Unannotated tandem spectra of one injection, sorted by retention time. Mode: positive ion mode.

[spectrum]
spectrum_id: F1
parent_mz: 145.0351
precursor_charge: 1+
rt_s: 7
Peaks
126.972; 0.022
122.019; 0.729
121.966; 0.068
120.981; 0.143
102.970; 0.257
99.044; 0.030
97.008; 0.045
85.963; 0.031
85.028; 0.028
84.960; 1.000
72.081; 0.036
56.965; 0.031

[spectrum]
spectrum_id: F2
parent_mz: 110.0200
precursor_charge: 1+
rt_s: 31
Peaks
97.010; 0.029
96.009; 0.151
88.023; 0.072
88.004; 0.034
87.004; 1.000
86.006; 0.025
79.018; 0.103
77.999; 0.045
72.937; 0.026
56.965; 0.063

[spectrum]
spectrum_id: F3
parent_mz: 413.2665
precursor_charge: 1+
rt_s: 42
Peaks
413.268; 1.000
369.119; 0.123
301.140; 0.253
189.016; 0.057
174.890; 0.055
169.047; 0.078
123.949; 0.059
84.081; 0.080
57.996; 0.048

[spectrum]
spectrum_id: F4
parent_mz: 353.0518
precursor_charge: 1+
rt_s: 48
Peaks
353.053; 0.373
243.016; 0.143
225.005; 1.000
138.971; 0.059
123.860; 0.059
120.058; 0.068
88.108; 0.065
84.081; 0.116
82.964; 0.059
59.914; 0.046
58.975; 0.052

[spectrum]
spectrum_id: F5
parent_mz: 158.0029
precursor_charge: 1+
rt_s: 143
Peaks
153.956; 0.097
146.961; 0.205
135.945; 0.130
128.951; 0.253
125.961; 0.070
125.003; 1.000
114.972; 0.048
107.950; 0.038
106.992; 0.384
97.008; 0.379
90.948; 0.046
88.968; 0.046
78.997; 0.053
73.945; 0.023
72.937; 0.033
56.965; 0.027
55.935; 0.212

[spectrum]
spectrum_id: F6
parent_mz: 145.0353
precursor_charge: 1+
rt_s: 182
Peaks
145.035; 0.022
122.019; 1.000
121.966; 0.074
120.981; 0.053
112.112; 0.023
102.970; 0.111
97.008; 0.068
90.020; 0.030
84.960; 0.472
81.014; 0.069
72.081; 0.086

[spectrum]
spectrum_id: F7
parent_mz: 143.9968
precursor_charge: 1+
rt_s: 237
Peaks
122.019; 0.269
121.966; 0.042
120.981; 0.044
120.024; 0.057
102.970; 0.089
97.028; 0.039
97.008; 0.025
90.019; 0.024
88.023; 0.715
84.960; 0.308
81.014; 0.039
80.016; 0.022
79.018; 1.000
70.013; 0.116
56.965; 0.128

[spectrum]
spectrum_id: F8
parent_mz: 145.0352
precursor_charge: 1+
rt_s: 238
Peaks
145.035; 0.021
122.019; 1.000
121.966; 0.110
120.981; 0.049
102.970; 0.091
97.008; 0.061
90.020; 0.125
89.021; 0.024
84.960; 0.318
81.015; 0.125
80.016; 0.021
72.081; 0.038

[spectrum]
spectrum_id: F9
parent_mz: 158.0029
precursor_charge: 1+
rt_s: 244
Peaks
153.956; 0.080
146.961; 0.187
135.945; 0.093
128.951; 0.210
125.961; 0.075
125.003; 1.000
114.971; 0.039
111.968; 0.029
107.950; 0.042
106.992; 0.359
102.091; 0.051
97.065; 0.036
97.008; 0.380
95.085; 0.029
90.976; 0.074
90.948; 0.030
88.968; 0.047
78.997; 0.051
72.937; 0.030
60.045; 0.036
56.965; 0.063
55.935; 0.184

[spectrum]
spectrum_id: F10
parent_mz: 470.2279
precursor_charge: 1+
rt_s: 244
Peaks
346.147; 0.113
345.144; 1.000
180.102; 0.031

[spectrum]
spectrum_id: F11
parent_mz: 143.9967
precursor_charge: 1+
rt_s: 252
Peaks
122.019; 0.226
121.966; 0.034
120.981; 0.036
120.024; 0.037
102.970; 0.067
97.028; 0.041
97.007; 0.023
88.023; 0.735
84.960; 0.271
81.014; 0.034
79.018; 1.000
70.013; 0.102
56.965; 0.111

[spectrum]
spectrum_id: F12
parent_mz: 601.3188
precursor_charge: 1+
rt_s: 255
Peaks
601.319; 1.000
503.267; 0.079
333.696; 0.067
315.082; 0.064
222.927; 0.070
175.879; 0.064
133.086; 0.067
89.060; 0.117
86.097; 0.119
84.081; 0.097
72.081; 0.058
70.065; 0.069

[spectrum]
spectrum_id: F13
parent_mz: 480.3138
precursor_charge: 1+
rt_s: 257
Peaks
480.314; 0.024
383.350; 0.112
382.347; 1.000
184.073; 0.039
104.107; 0.114

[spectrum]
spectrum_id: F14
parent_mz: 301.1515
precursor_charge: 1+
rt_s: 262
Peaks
301.152; 1.000
273.162; 0.071
260.123; 0.295
226.918; 0.072
223.162; 0.073
210.930; 0.073
202.867; 0.069
191.104; 0.325
92.067; 0.070
90.877; 0.050
89.060; 0.099
73.950; 0.060
58.066; 0.093

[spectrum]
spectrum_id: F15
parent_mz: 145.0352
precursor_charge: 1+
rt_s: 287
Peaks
145.035; 0.031
122.019; 1.000
121.966; 0.255
120.981; 0.035
103.955; 0.024
102.970; 0.081
97.008; 0.062
90.020; 0.234
89.021; 0.035
86.096; 0.021
86.060; 0.028
84.960; 0.303
81.014; 0.272
80.016; 0.036
79.018; 0.024
72.081; 0.040
72.009; 0.029
62.930; 0.029

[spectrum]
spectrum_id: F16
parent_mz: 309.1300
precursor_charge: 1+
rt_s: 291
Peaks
309.130; 1.000
80.948; 0.116
78.035; 0.029
70.096; 0.021
59.050; 0.052

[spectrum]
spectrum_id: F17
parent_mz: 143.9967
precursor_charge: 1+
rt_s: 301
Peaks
122.019; 0.098
121.966; 0.041
102.970; 0.033
97.028; 0.032
90.020; 0.021
88.023; 0.667
84.960; 0.112
81.014; 0.027
79.018; 1.000
70.013; 0.121
56.965; 0.124

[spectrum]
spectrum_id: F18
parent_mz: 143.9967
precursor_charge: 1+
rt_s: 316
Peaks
122.019; 0.090
121.966; 0.052
102.970; 0.025
97.028; 0.034
90.020; 0.022
88.023; 0.728
84.960; 0.105
81.014; 0.033
79.018; 1.000
70.013; 0.113
56.965; 0.113

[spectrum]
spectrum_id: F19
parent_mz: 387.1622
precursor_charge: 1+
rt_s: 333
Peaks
364.147; 0.034
359.141; 0.104
342.133; 0.085
341.131; 1.000
323.120; 0.268
305.107; 0.025
208.964; 0.041
195.959; 0.026
190.953; 0.742
172.943; 0.828
154.932; 0.193
136.921; 0.054
56.965; 0.090

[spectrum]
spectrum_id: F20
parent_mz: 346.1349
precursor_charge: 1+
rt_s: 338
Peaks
341.130; 0.480
331.789; 0.043
323.119; 0.178
190.953; 1.000
172.943; 0.915
154.932; 0.218
123.044; 0.203
99.898; 0.039
95.086; 0.049
57.070; 0.035
56.965; 0.099

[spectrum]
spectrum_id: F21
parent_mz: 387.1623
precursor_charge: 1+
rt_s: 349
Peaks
364.147; 0.031
359.141; 0.104
342.135; 0.092
341.131; 1.000
323.120; 0.238
305.108; 0.021
190.953; 0.808
172.943; 0.833
154.932; 0.153
136.923; 0.064
134.020; 0.027
56.965; 0.077

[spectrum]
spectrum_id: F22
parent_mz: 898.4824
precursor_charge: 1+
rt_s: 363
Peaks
801.497; 0.195
692.600; 0.043
627.347; 0.041
626.357; 0.058
357.149; 0.223
356.156; 0.234
355.195; 0.066
355.153; 1.000
334.160; 0.160
333.163; 0.319
332.158; 0.464
317.190; 0.070
316.185; 0.447
296.960; 0.049
295.207; 0.052
294.203; 0.056
213.993; 0.041
149.959; 0.035
142.939; 0.156
82.048; 0.030
64.980; 0.030

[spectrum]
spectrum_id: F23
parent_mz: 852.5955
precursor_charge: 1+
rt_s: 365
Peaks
582.387; 0.089
581.383; 0.646
537.393; 0.044
493.404; 0.056
492.336; 0.021
399.216; 0.127
351.195; 0.034
346.190; 0.055
329.182; 0.069
328.179; 1.000
311.171; 0.036
310.168; 0.556
302.199; 0.295
285.192; 0.048
284.189; 0.774
282.173; 0.037
266.178; 0.066
259.158; 0.081
254.211; 0.050
241.147; 0.083
90.055; 0.040
56.965; 0.026

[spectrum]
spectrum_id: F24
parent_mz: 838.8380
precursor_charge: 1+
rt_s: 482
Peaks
578.698; 0.028
507.330; 0.030
481.777; 0.034
430.912; 0.144
362.929; 0.180
294.937; 0.027
226.951; 1.000
168.108; 0.026
158.964; 0.508
90.977; 0.387
69.028; 0.024

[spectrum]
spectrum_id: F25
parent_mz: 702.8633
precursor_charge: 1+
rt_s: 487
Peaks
362.927; 0.127
294.938; 0.026
226.952; 1.000
158.964; 0.544
90.977; 0.510
59.050; 0.032

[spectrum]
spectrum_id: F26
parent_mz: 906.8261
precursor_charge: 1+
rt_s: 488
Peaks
430.915; 0.061
362.926; 0.161
226.952; 1.000
208.064; 0.035
158.964; 0.480
110.120; 0.029
94.858; 0.032
90.977; 0.408
76.953; 0.029

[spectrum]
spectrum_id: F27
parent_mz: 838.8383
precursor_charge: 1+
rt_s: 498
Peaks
430.914; 0.103
362.927; 0.202
294.938; 0.030
227.954; 0.028
226.952; 1.000
158.964; 0.488
90.977; 0.375

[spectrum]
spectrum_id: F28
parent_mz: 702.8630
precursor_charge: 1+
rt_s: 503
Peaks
362.926; 0.135
294.938; 0.037
226.952; 1.000
158.964; 0.544
90.977; 0.453
59.050; 0.036

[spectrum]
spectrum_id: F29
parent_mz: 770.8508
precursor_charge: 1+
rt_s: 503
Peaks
362.927; 0.130
294.938; 0.049
226.952; 1.000
158.964; 0.533
90.977; 0.466

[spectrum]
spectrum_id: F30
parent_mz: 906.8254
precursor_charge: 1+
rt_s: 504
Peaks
888.862; 0.035
434.938; 0.026
430.913; 0.108
362.926; 0.144
350.021; 0.022
294.938; 0.026
261.710; 0.023
226.952; 1.000
158.964; 0.490
90.977; 0.343
71.958; 0.022

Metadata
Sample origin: Homo sapiens
MS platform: Q Exactive
Preparation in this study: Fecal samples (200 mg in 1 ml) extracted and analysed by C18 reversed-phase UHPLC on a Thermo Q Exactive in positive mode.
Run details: method: C18 RP UHPLC positive, Q Exactive; material: stool; treatment: stored in buffer
Title: Neurogerm Core buffer-stored samples.
